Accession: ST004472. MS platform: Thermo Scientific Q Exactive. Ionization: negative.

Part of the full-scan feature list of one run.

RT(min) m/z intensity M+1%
12.01 105.071 8.5e4 -
12.01 221.159 7.6e4 -
12.01 366.150 5.0e5 -
12.01 92.007 2.3e5 -
12.01 244.977 2.1e5 -
12.01 74.004 1.3e5 -
12.01 123.006 8.7e4 -
12.02 73.020 3.9e5 -
12.02 92.062 2.8e5 -
12.02 248.193 2.0e5 -
12.02 74.043 1.5e5 -
12.02 116.110 1.5e5 -
12.02 167.133 8.9e4 -
12.03 71.013 4.4e5 -
12.03 92.006 3.2e5 -
12.04 247.947 2.5e5 -
12.04 76.039 1.7e5 -
12.04 123.004 1.3e5 -
12.04 73.020 4.2e5 -
12.04 220.948 1.2e5 -
12.05 74.003 1.8e5 -
12.05 118.000 1.4e5 -
12.05 197.006 8.1e4 -
12.05 105.989 4.4e5 -
12.05 153.058 1.4e5 -
12.05 249.068 1.3e5 -
12.06 122.045 5.4e5 -
12.06 72.993 3.1e5 -
12.06 87.027 3.0e5 -
12.06 116.112 1.5e5 -
12.06 316.170 1.4e5 -
12.06 165.019 9.4e4 -
12.06 89.024 5.9e5 -
12.06 74.003 1.9e5 -
12.06 105.004 1.0e5 -
12.07 71.013 4.4e5 9
12.07 201.071 4.0e5 -
12.07 128.071 1.3e5 -
12.07 134.047 3.5e5 -
12.07 77.015 1.0e5 -
12.07 173.056 9.7e4 -
12.09 167.134 1.3e5 -
12.09 433.114 1.1e5 -
12.09 350.109 2.7e5 -
12.09 105.072 1.2e5 -
12.09 246.028 1.2e5 -
12.10 122.045 5.9e5 -
12.10 92.006 3.9e5 -
12.10 134.047 3.5e5 -
12.10 83.025 3.5e5 -
12.10 244.972 3.0e5 -
12.10 247.944 2.5e5 -
12.10 244.022 1.8e5 20
12.10 187.097 1.1e5 -
12.10 116.110 1.1e5 -
12.10 116.030 1.1e5 -
12.10 241.011 9.9e4 -
12.11 145.050 9.3e4 -
12.13 117.075 4.9e5 -
12.13 72.993 3.3e5 12
12.13 135.045 1.9e5 -
12.13 221.155 1.0e5 -
12.13 220.945 9.8e4 -
12.13 243.090 1.5e5 -
12.13 564.228 1.4e5 -
12.14 73.020 5.2e5 -
12.14 146.966 4.1e5 -
12.14 184.152 9.5e4 -
12.14 115.040 3.3e5 -
12.14 118.014 7.8e4 -
12.15 195.051 3.0e5 -
12.15 222.046 2.9e5 -
12.15 245.224 1.2e5 -
12.15 96.960 8.0e4 -
12.16 71.013 3.8e5 -
12.16 76.039 3.0e5 -
12.16 247.101 6.7e5 -
12.16 250.076 5.1e5 -
12.16 105.989 4.3e5 -
12.16 73.029 4.0e5 -
12.16 245.217 3.6e5 -
12.16 186.080 1.8e5 -
12.16 183.992 9.4e4 -
12.17 479.258 1.6e5 -
12.17 104.062 1.4e5 -
12.17 242.087 8.2e4 -
12.17 267.079 2.7e5 -
12.17 186.076 1.2e5 -
12.17 287.090 9.6e4 -
12.18 94.980 5.9e5 -
12.18 179.056 4.8e5 -
12.18 153.058 1.7e5 -
12.18 369.152 1.1e5 -
12.18 134.047 3.7e5 -
12.18 74.003 2.3e5 -
12.18 120.056 1.9e5 -
12.18 327.087 1.8e5 -
12.18 123.004 1.7e5 -
12.18 365.138 7.9e4 -
12.19 565.228 3.8e5 -
12.19 259.076 2.9e5 -
12.19 166.995 1.6e5 -
12.19 309.131 1.3e5 -
12.19 86.051 9.2e4 -
12.19 312.988 9.2e4 -
12.19 349.090 8.5e4 -
12.19 182.066 2.8e5 -
12.19 246.064 1.1e5 -
12.20 72.993 2.8e5 -
12.20 74.003 2.5e5 -
12.20 431.180 2.2e5 -
12.21 110.045 1.2e5 -
12.21 149.112 1.0e5 -
12.21 229.065 7.6e4 -
12.21 94.038 2.0e5 -
12.21 232.077 1.5e5 -
12.21 121.032 1.2e5 -
12.22 378.140 3.1e5 -
12.22 102.046 1.9e5 -
12.22 148.051 6.4e5 -
12.22 73.020 6.0e5 -
12.22 135.048 2.4e5 -
12.22 153.059 1.8e5 -
12.22 243.081 1.7e5 -
12.22 191.019 1.0e5 -
12.23 89.024 5.7e5 -
12.23 77.015 1.7e5 -
12.23 381.149 1.2e5 -
12.23 76.028 7.8e4 -
12.23 122.045 6.6e5 -
12.23 104.034 5.8e5 -
12.23 87.027 4.4e5 -
12.23 73.029 4.1e5 -
12.23 120.045 1.1e5 -
12.24 131.044 6.6e5 -
12.24 139.043 8.9e4 -
12.24 151.059 7.5e4 -
12.24 76.039 3.0e5 -
12.24 239.077 2.0e5 -
12.24 117.999 1.9e5 -
12.24 113.024 1.2e5 -
12.24 159.066 8.7e4 -
12.24 99.027 8.0e4 -
12.25 245.223 2.2e5 -
12.25 248.200 1.5e5 -
12.25 88.039 1.0e5 -
12.25 183.994 9.4e4 -
12.25 245.220 3.8e5 -
12.25 248.197 2.6e5 -
12.25 373.163 2.0e5 -
12.25 123.092 1.8e5 -
12.25 135.030 1.7e5 -
12.25 167.135 1.5e5 -
12.25 184.153 1.1e5 -
12.26 117.033 1.6e5 -
12.26 139.023 1.1e5 -
12.26 156.066 7.8e4 -
12.26 314.118 1.8e5 -
12.26 123.005 1.6e5 -
12.27 205.051 9.5e4 -
12.27 248.193 2.1e5 -
12.27 185.160 1.6e5 -
12.28 348.087 6.0e5 -
12.28 92.062 3.8e5 -
12.28 377.146 1.5e5 -
12.28 242.051 1.3e5 -
12.28 211.072 1.0e5 -
12.28 453.162 8.7e4 -
12.28 180.059 7.5e4 -
12.28 231.081 5.2e5 12
12.28 103.022 2.7e5 -
12.28 74.044 2.4e5 -
12.28 95.033 1.1e5 -
12.29 134.047 3.6e5 -
12.29 156.027 1.6e5 -
12.29 137.027 9.5e4 -
12.30 105.989 5.0e5 -
12.30 327.100 4.2e5 9
12.30 73.029 3.8e5 -
12.30 143.023 2.6e5 -
12.30 223.019 1.1e5 -
12.31 104.062 1.2e5 -
12.31 148.996 9.7e4 -
12.32 74.999 6.5e5 -
12.32 92.062 4.0e5 -
12.32 389.290 2.8e5 -
12.32 96.960 1.3e5 -
12.32 89.024 5.1e5 -
12.33 83.025 3.5e5 -
12.33 134.036 8.8e4 -
12.33 105.989 4.3e5 -
12.34 73.020 5.0e5 -
12.34 197.040 1.2e5 -
12.34 390.294 8.0e4 -
12.34 72.993 2.7e5 -
12.34 74.044 2.1e5 -
12.34 118.082 1.8e5 -
12.34 105.071 1.4e5 -
12.36 77.015 1.5e5 -
12.36 165.040 1.1e5 -
12.36 105.989 5.3e5 -
12.37 92.063 3.4e5 -
12.37 183.060 2.5e5 -
12.37 101.061 2.5e5 -
12.37 74.044 2.0e5 -
12.37 105.072 1.3e5 -
12.37 87.027 3.6e5 -
12.37 152.046 1.2e5 -
12.37 123.092 1.1e5 -
12.37 417.322 8.4e4 -
12.38 114.056 2.7e5 -
12.38 112.040 1.0e5 -
12.39 74.999 6.0e5 -
12.39 92.006 3.2e5 -
12.39 244.976 2.7e5 -
12.39 247.948 2.1e5 -
12.39 74.003 1.9e5 -
12.39 118.001 1.5e5 -
12.39 166.997 1.2e5 -
12.39 105.004 1.2e5 -
12.39 156.030 8.8e4 -
12.40 92.062 1.7e5 -
12.40 245.216 1.4e5 -
12.40 281.248 9.7e4 -
12.40 184.993 5.3e5 -
12.41 83.025 4.5e5 -
12.41 200.020 3.5e5 -
12.41 143.107 2.9e5 -
12.42 87.027 2.9e5 -
12.42 76.039 2.5e5 -
12.42 253.086 4.5e5 9
12.43 244.972 1.8e5 -
12.43 87.027 2.8e5 -
12.44 92.062 2.3e5 -
12.44 248.193 1.7e5 -
12.44 414.164 9.8e4 -
12.44 92.006 2.3e5 -
12.44 521.100 1.1e5 28
12.44 105.003 1.0e5 -
12.45 207.051 4.2e5 11
12.46 399.154 2.8e5 -
12.46 212.067 2.7e5 -
12.46 228.081 2.3e5 -
12.46 153.059 1.2e5 -
12.46 227.086 4.1e5 -
12.46 74.044 1.3e5 -
12.46 118.083 9.6e4 -
12.46 167.136 8.0e4 -
12.47 145.030 7.5e4 -
12.48 131.044 2.9e5 -
12.48 210.061 2.2e5 -
12.49 125.018 3.4e5 -
12.51 98.007 1.7e5 -
12.52 92.062 1.1e5 -
12.52 248.193 1.2e5 -
12.54 92.063 8.1e4 -
12.56 103.003 4.5e5 -
12.57 185.155 1.9e5 -
12.57 247.944 8.5e4 -
12.57 248.194 7.9e4 -
12.60 143.991 1.7e5 -
12.61 184.994 1.2e5 -
12.62 119.947 8.0e4 -
12.65 102.056 2.4e5 -
12.65 261.067 1.9e5 -
12.65 246.056 1.2e5 -
12.65 141.070 7.5e4 -
12.66 184.996 1.1e5 -
12.68 247.032 1.5e5 -
12.71 184.994 7.5e4 -
12.71 259.129 1.9e5 -
12.71 327.046 1.4e5 -
12.74 330.020 1.9e5 -
12.75 136.051 3.7e5 -
12.76 124.984 9.1e4 -
12.80 265.083 3.7e5 -
12.80 368.076 1.0e5 -
12.81 159.029 3.9e5 -
12.83 290.088 8.8e4 14
12.84 254.015 8.1e4 -
12.88 309.039 2.8e5 11
12.90 112.985 1.1e5 -
12.91 172.957 1.3e5 -
12.91 313.931 8.4e4 -
12.92 181.009 9.8e4 -
12.95 362.102 8.1e4 -
12.97 141.070 8.3e4 -
12.97 154.947 7.7e4 -
12.97 308.098 9.9e4 -
12.98 235.953 5.7e5 -
12.98 196.994 8.8e4 -
12.98 156.023 8.7e4 -
12.99 243.092 1.0e5 -
12.99 124.010 1.0e5 -
12.99 145.050 7.6e4 -
13.00 99.006 2.4e5 -
13.05 224.023 2.1e5 -
13.05 359.124 7.5e4 -
13.08 273.052 3.0e5 -
13.08 253.086 1.9e5 -
13.08 152.986 1.0e5 -
13.08 207.080 1.0e5 -
13.08 131.046 1.0e5 -
13.08 140.963 9.6e4 -
13.08 336.048 9.6e4 -
13.10 202.072 1.7e5 -
13.10 220.028 1.1e5 -
13.14 131.035 2.5e5 -
13.14 292.080 1.0e5 -
13.14 286.124 8.2e4 -
13.16 269.002 3.0e5 -
13.16 170.045 2.5e5 -
13.16 229.991 2.4e5 -
13.16 148.024 1.5e5 -
13.16 227.936 1.4e5 -
13.16 141.070 1.0e5 -
13.16 78.035 9.1e4 -
13.16 273.034 8.7e4 -
13.16 210.038 7.8e4 -
13.18 122.024 2.7e5 -
13.18 166.996 1.6e5 -
13.18 146.045 7.8e4 -
13.21 167.997 6.2e5 4
13.21 348.087 3.5e5 12
13.21 144.959 1.6e5 -
13.25 212.092 4.2e5 10
13.25 236.953 1.3e5 -
13.28 347.103 3.3e5 13
13.28 320.047 3.2e5 12
13.28 217.003 3.0e5 -
13.28 151.018 8.4e4 -
13.28 122.975 8.0e4 -
13.32 118.092 3.8e5 -
13.32 304.134 2.4e5 -
13.32 292.016 2.0e5 -
13.32 114.936 1.7e5 -
13.32 398.123 1.6e5 21
13.32 385.130 1.5e5 -
13.32 334.063 1.5e5 -
13.32 91.050 1.3e5 -
13.32 247.990 1.3e5 -
13.32 141.070 1.0e5 -
13.32 174.040 1.0e5 -
13.32 425.123 1.0e5 -
13.34 200.054 5.2e5 6
13.34 259.091 4.4e5 -
13.34 199.055 3.3e5 -
13.34 119.976 2.0e5 -
13.34 356.171 1.4e5 16
13.34 374.093 1.3e5 -
13.34 260.062 1.1e5 -
13.34 156.030 8.0e4 -
13.34 196.045 7.5e4 -
13.34 380.113 7.5e4 -
13.37 72.009 6.2e5 -
13.37 145.050 2.2e5 -
13.37 273.052 1.7e5 -
13.37 249.054 1.4e5 -
13.37 86.024 8.4e4 -
13.37 116.934 8.2e4 -
13.37 158.043 7.8e4 -
13.40 288.109 3.9e5 14
13.40 118.009 3.3e5 -
13.40 118.091 2.9e5 -
13.40 202.072 1.8e5 17
13.40 119.048 1.1e5 -
13.40 359.124 8.6e4 -
13.40 125.900 8.4e4 -
13.40 207.073 7.6e4 -
13.42 664.116 3.1e5 32
13.42 231.098 1.8e5 -
13.42 140.964 1.0e5 -
13.42 171.066 1.0e5 -
13.44 170.045 4.3e5 -
13.44 315.081 4.0e5 -
13.44 118.010 3.9e5 -
13.44 123.902 2.4e5 -
13.44 133.064 2.3e5 -
13.44 231.023 2.2e5 -
13.44 290.124 1.6e5 -
13.44 287.086 1.5e5 -
13.44 286.124 1.4e5 -
13.44 337.062 1.3e5 -
13.44 251.052 1.2e5 -
13.44 100.077 1.1e5 -
13.44 308.098 1.1e5 -
13.44 204.051 1.1e5 -
13.44 191.066 9.5e4 -
13.44 189.053 8.6e4 -
13.44 225.016 7.9e4 -
13.46 302.045 5.8e5 11
13.46 100.040 1.9e5 -
13.46 138.970 1.8e5 -
13.46 228.049 1.8e5 -
13.46 475.111 1.7e5 -
13.46 260.057 1.6e5 -
13.46 293.099 1.3e5 -
13.46 286.068 1.3e5 -
13.46 209.041 1.3e5 -
13.46 363.098 9.1e4 -
